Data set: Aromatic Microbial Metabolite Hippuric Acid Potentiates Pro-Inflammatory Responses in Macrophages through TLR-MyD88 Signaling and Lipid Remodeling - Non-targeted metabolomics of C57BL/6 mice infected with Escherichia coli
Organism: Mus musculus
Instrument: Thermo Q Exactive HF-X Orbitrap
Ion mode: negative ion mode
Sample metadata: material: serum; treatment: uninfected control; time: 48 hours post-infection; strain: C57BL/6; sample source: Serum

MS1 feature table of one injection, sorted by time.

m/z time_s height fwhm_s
149.009 99 3.5e5 19
307.192 99 3.5e5 12
209.082 99 3.4e5 9
253.210 99 3.4e5 7
525.282 100 4.5e6 18
142.100 100 2.3e6 11
186.114 100 6.7e5 17
311.187 100 6.3e5 16
215.093 100 5.3e5 18
153.092 100 4.1e5 12
211.098 100 3.2e5 29
288.740 100 3.1e5 8
385.187 100 3.1e5 7
213.113 100 2.7e5 10
153.019 101 3.2e6 13
78.959 101 2.7e6 6
630.332 101 1.1e6 17
203.002 101 8.8e5 15
486.275 101 7.8e5 17
608.359 101 7.8e5 21
188.007 101 5.9e5 16
227.129 101 4.5e5 27
142.602 101 4.2e5 16
79.957 101 3.8e5 13
337.039 101 3.5e5 9
297.153 101 2.7e5 12
462.300 101 2.4e5 11
155.071 102 8.7e5 23
171.103 102 7.0e5 30
87.009 102 6.0e5 21
113.061 102 5.0e5 32
598.374 102 4.5e5 19
564.310 102 3.6e5 16
141.092 103 2.9e6 13
182.046 103 1.8e6 12
285.207 103 1.8e6 17
147.092 103 8.3e5 15
331.192 103 8.2e5 15
148.100 103 7.4e5 18
199.098 103 3.6e5 17
478.294 104 3.9e6 17
152.996 104 2.9e6 8
543.329 104 1.5e6 19
508.260 104 1.4e6 17
185.082 104 1.4e6 16
567.329 104 1.3e6 17
99.045 104 8.1e5 21
211.134 104 7.3e5 17
183.103 104 6.7e5 32
506.325 104 5.7e5 18
630.343 104 5.3e5 19
68.996 104 3.8e5 18
474.263 104 3.6e5 10
243.124 104 3.2e5 20
284.195 104 2.6e5 9
452.279 105 4.8e6 18
480.310 105 2.6e6 23
484.260 105 2.2e6 20
521.345 105 1.6e6 19
523.360 105 1.6e6 20
493.313 105 1.3e6 19
536.279 105 1.2e6 12
502.295 105 8.0e5 17
598.316 105 5.5e5 12
241.108 105 5.0e5 22
574.316 105 4.8e5 17
296.099 105 4.5e5 15
436.283 105 4.4e5 16
69.816 105 3.7e5 18
545.345 105 3.6e5 18
146.091 105 3.3e5 21
101.024 105 2.9e5 26
109.318 105 2.9e5 8
596.358 105 2.8e5 12
69.816 105 2.8e5 10
305.143 106 6.0e5 9
300.182 106 5.2e5 6
407.007 106 4.6e5 9
507.252 108 2.5e6 19
498.263 108 1.6e6 16
494.266 108 1.5e6 17
151.016 108 9.4e5 11
610.373 108 8.2e5 17
109.029 108 7.6e5 6
67.149 108 6.0e5 16
349.142 108 5.2e5 14
445.273 108 4.8e5 14
217.108 108 3.9e5 17
522.357 109 5.0e6 20
152.996 109 4.6e6 12
483.252 109 4.4e6 19
115.076 109 3.6e6 25
602.311 109 3.6e6 18
492.310 109 3.5e6 20
566.326 109 3.4e6 19
490.294 109 2.7e6 19
489.282 109 2.4e6 17
492.250 109 2.4e6 17
345.207 109 2.0e6 20
283.191 109 1.8e6 13
496.281 109 1.7e6 18
512.279 109 1.6e6 17
550.316 109 1.5e6 16
423.252 109 1.4e6 17
485.268 109 1.2e6 18
564.331 109 1.2e6 17
469.253 109 1.2e6 16
544.342 109 1.1e6 18
135.092 109 9.8e5 9
145.083 109 9.8e5 18
140.084 109 9.1e5 14
163.040 109 7.0e5 10
447.288 109 6.8e5 16
568.326 109 6.5e5 12
117.071 109 6.4e5 11
568.362 109 5.9e5 17
108.814 109 4.7e5 18
67.149 109 4.6e5 14
152.068 109 4.4e5 6
203.093 109 4.4e5 12
108.815 109 4.2e5 18
145.587 109 3.8e5 17
145.589 109 3.5e5 14
309.111 109 3.5e5 13
145.334 109 3.3e5 13
537.282 109 3.0e5 10
151.084 109 2.8e5 6
570.342 110 2.4e6 17
411.242 110 2.0e6 14
455.221 110 1.8e6 18
540.310 110 1.3e6 18
540.331 110 1.2e6 16
267.124 110 9.1e5 9
145.085 110 8.7e5 17
179.011 110 7.3e5 14
133.058 110 7.2e5 10
108.310 110 6.2e5 17
562.315 110 6.0e5 13
503.302 110 5.9e5 11
449.268 110 5.9e5 18
108.311 110 5.9e5 16
566.347 110 5.7e5 20
491.242 110 4.6e5 18
440.218 110 3.6e5 9
466.234 110 3.3e5 9
139.335 110 3.3e5 12
513.226 110 3.2e5 16
114.814 110 3.1e5 11
125.001 111 1.5e6 17
431.221 111 1.0e6 16
137.024 111 8.5e5 10
255.241 111 7.8e5 11
184.098 111 7.4e5 8
281.258 111 6.8e5 11
928.570 111 5.4e5 11
213.015 111 4.5e5 16
421.273 111 4.4e5 4
475.247 111 4.2e5 10
170.082 111 4.1e5 18
447.252 111 4.0e5 8
303.127 111 2.9e5 9
131.071 112 4.9e6 12
180.019 112 4.1e6 17
365.233 112 1.0e6 13
202.109 112 7.7e5 10
513.282 112 4.8e5 16
164.035 112 4.5e5 11
365.137 112 4.3e5 13
167.011 112 3.4e5 7
146.092 112 2.9e5 14
183.066 113 2.3e6 8
419.257 113 1.9e6 16
578.311 113 1.4e6 13
504.310 113 1.1e6 17
139.085 113 9.7e5 14
443.257 113 9.0e5 16
421.236 113 8.3e5 11
151.040 113 7.3e5 12
508.341 113 6.2e5 14
163.017 113 5.8e5 19
571.345 113 5.3e5 18
139.076 113 5.1e5 14
181.027 113 5.0e5 19
432.228 113 5.0e5 8
551.319 113 5.0e5 11
277.108 113 4.8e5 18
412.244 113 3.5e5 11
287.230 113 3.2e5 8
145.335 113 3.0e5 10
227.093 113 2.7e5 10
114.815 113 2.5e5 9
238.194 113 2.3e5 9
165.056 114 3.7e6 7
407.221 114 3.4e6 11
134.084 114 1.5e6 8
253.018 114 1.2e6 8
139.083 114 1.1e6 14
309.171 114 1.1e6 8
415.198 114 9.5e5 10
265.181 114 9.5e5 9
